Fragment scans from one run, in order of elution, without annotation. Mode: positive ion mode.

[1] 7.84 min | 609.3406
-----
97.1002 14.65
109.1027 13.26
155.1104 15.11
173.1180 16.28
177.1243 14.18
281.2506 15.81
371.3190 19.07
393.2215 15.58
607.3188 16.28
609.3391 100.00
-----

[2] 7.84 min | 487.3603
-----
98.9858 9.58
137.0051 8.36
233.0881 10.64
260.1655 7.14
261.1637 7.60
307.1469 9.42
358.8575 7.29
377.2144 9.27
445.2622 9.12
487.3587 100.00
-----

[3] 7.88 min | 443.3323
-----
102.0870 12.17
115.0387 11.51
131.0838 12.39
300.3084 11.94
305.1783 15.27
325.2717 11.94
353.2313 12.17
369.3413 13.72
440.4140 13.50
443.3343 100.00
-----

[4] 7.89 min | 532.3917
-----
89.0625 52.09
108.0848 62.01
115.0745 46.30
117.0924 90.13
159.1420 65.32
305.2478 50.44
333.2431 47.96
405.7925 57.05
406.2211 49.61
532.3854 100.00
-----

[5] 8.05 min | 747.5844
-----
109.1069 12.19
184.0731 100.00
257.1508 9.60
265.2538 13.42
341.3116 9.60
602.9098 11.58
603.5366 15.09
605.5491 30.18
606.5524 22.56
607.5602 17.99
-----

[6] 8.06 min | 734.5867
-----
87.0461 8.42
95.0020 9.42
115.0344 8.84
181.0427 9.42
184.0730 100.00
185.0729 12.41
186.0786 8.56
213.1167 8.42
555.3500 8.56
645.2836 8.70
-----

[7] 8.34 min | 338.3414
-----
102.0890 12.20
108.0896 15.41
121.0968 14.20
151.0962 13.60
152.1075 17.00
195.0883 22.80
224.1290 100.00
225.1303 30.81
229.1021 12.81
336.2471 15.80
-----

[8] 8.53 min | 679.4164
-----
184.0733 28.08
323.1835 6.89
324.1847 6.13
325.1937 5.27
495.2649 7.95
551.3330 6.33
552.3490 4.91
663.4661 5.98
677.4510 4.86
679.4169 100.00
-----

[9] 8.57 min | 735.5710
-----
135.0992 7.94
144.0671 8.94
184.0725 100.00
264.2668 11.79
264.9261 10.05
379.2798 74.07
380.2855 40.58
381.2883 13.15
590.8416 7.94
591.5334 17.74
-----

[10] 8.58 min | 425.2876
-----
79.0523 6.89
87.0422 6.89
121.0357 7.11
184.0707 10.83
203.0979 6.89
267.1894 8.86
300.2293 8.97
301.1359 10.17
326.3024 15.65
425.2860 100.00
-----

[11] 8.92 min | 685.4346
-----
173.0967 9.91
184.0717 25.83
186.0920 9.01
257.0451 10.21
311.2289 9.01
524.4698 10.21
547.4723 19.97
548.4652 15.77
609.3923 9.91
685.4326 100.00
-----

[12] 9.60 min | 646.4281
-----
145.0899 16.35
156.1418 16.59
176.1492 17.79
261.7839 17.07
262.1464 25.00
280.1531 29.32
534.2928 22.35
535.3074 24.76
586.4081 16.82
646.4285 100.00
-----

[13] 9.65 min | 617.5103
-----
157.1246 46.61
257.1985 35.08
348.1907 37.18
393.9632 57.08
455.9833 41.89
477.9791 51.86
540.0024 53.91
540.0539 37.70
615.5750 69.63
617.5029 100.00
-----

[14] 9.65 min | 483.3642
-----
80.9493 10.55
109.0963 10.90
131.0860 13.49
156.0476 14.01
212.2324 11.07
221.2012 11.07
240.1914 10.90
267.2672 11.42
366.8813 11.77
483.3660 100.00
-----

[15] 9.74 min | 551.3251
-----
109.0984 6.41
188.1370 6.72
190.1230 7.64
264.2670 21.18
282.2792 7.94
379.2089 6.41
391.2813 8.35
412.3899 11.10
437.2031 7.03
551.3248 100.00
-----

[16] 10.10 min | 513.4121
-----
155.0137 10.06
234.0813 7.04
268.2591 6.70
328.3547 7.04
427.2762 7.26
446.3362 9.83
471.1559 6.93
471.3502 7.04
510.9649 7.15
513.4107 100.00
-----

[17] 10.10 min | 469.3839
-----
89.0567 5.42
93.0704 7.03
193.0769 5.23
199.0387 5.42
205.1908 6.75
227.1954 5.23
311.3064 6.27
313.2824 5.61
433.0027 5.32
469.3843 100.00
-----

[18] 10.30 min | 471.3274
-----
63.9456 19.54
96.0880 12.65
196.9909 14.03
201.1277 11.72
327.2998 13.33
345.1440 12.41
362.2323 13.10
434.3311 14.71
469.3854 21.37
471.3253 100.00
-----

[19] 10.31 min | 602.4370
-----
115.0769 14.98
121.1055 13.88
225.7744 14.10
378.2015 18.95
445.2365 14.32
490.3135 63.23
492.3196 22.02
600.4250 35.91
600.5716 20.70
602.4384 100.00
-----

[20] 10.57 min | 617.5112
-----
87.0442 47.34
117.9674 49.34
251.2590 48.00
267.2218 44.68
455.9868 44.68
457.9903 52.00
539.9999 79.35
615.4402 46.00
615.5793 86.67
617.5099 100.00
-----

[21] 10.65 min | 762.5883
-----
66.9317 11.79
124.1190 12.30
156.0849 15.21
159.1044 11.28
184.0730 100.00
211.0930 12.82
260.1271 11.79
536.5030 13.84
591.5002 14.70
762.5941 63.09
-----

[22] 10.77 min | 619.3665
-----
264.2679 47.49
340.3498 20.14
351.9550 23.74
393.9672 32.62
455.9904 26.37
477.9936 30.22
540.0048 100.00
558.0144 24.46
559.5217 20.62
619.3690 55.18
-----

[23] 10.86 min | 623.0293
-----
115.0876 21.92
236.2385 27.47
264.2656 61.21
352.2819 26.51
393.9752 26.74
540.0052 60.96
558.0171 39.28
620.3678 45.07
621.3664 20.48
623.0325 100.00
-----

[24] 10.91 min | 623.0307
-----
393.9721 65.44
475.9932 39.61
477.9907 60.71
540.0062 74.53
553.3900 35.62
554.4016 33.81
558.0062 46.89
559.0327 37.44
620.3677 34.90
623.0289 100.00
-----

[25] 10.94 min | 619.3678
-----
252.2638 17.20
264.2720 24.21
313.1801 22.92
315.1672 18.04
393.9697 20.17
540.0003 43.09
553.3861 24.41
558.0179 25.27
616.5555 20.59
619.3672 100.00
-----

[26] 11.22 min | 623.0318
-----
115.0859 32.15
262.2557 28.28
331.9462 27.93
475.9867 36.40
477.9848 46.30
540.0116 51.25
541.0152 30.75
558.0173 28.63
620.4224 26.15
623.0324 100.00
-----

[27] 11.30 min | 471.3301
-----
102.0972 14.16
134.0961 9.30
212.9485 9.94
228.9822 10.99
241.2156 12.05
305.1716 10.99
354.1176 11.84
402.4002 9.30
468.0811 9.30
471.3289 100.00
-----

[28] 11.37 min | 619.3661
-----
87.0424 28.17
206.9632 31.03
262.2525 94.68
351.0082 26.12
477.9795 42.04
540.0051 73.49
541.0173 27.34
617.4073 32.25
617.5123 27.76
619.3665 100.00
-----

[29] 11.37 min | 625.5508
-----
115.0889 19.73
145.9966 11.15
165.1305 10.29
331.9490 10.98
369.3086 18.53
540.0117 15.27
549.3329 10.46
622.0331 100.00
623.0281 41.85
623.3190 14.92
-----

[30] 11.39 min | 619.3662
-----
262.2554 84.57
393.9691 49.83
415.9689 28.66
455.9763 46.24
540.0154 100.00
558.0177 32.25
573.3573 27.25
616.5631 38.35
617.5161 26.88
619.3677 69.87
-----

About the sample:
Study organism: Homo sapiens
Acquired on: maXis
Preparation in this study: Isolates cultured in artificial sputum medium in multiwell plates, extracted and analysed by LC-MS/MS on a maXis qTOF.
Medium: artificial sputum medium
Material: culture
Study: CF Strains ASM Media
Repository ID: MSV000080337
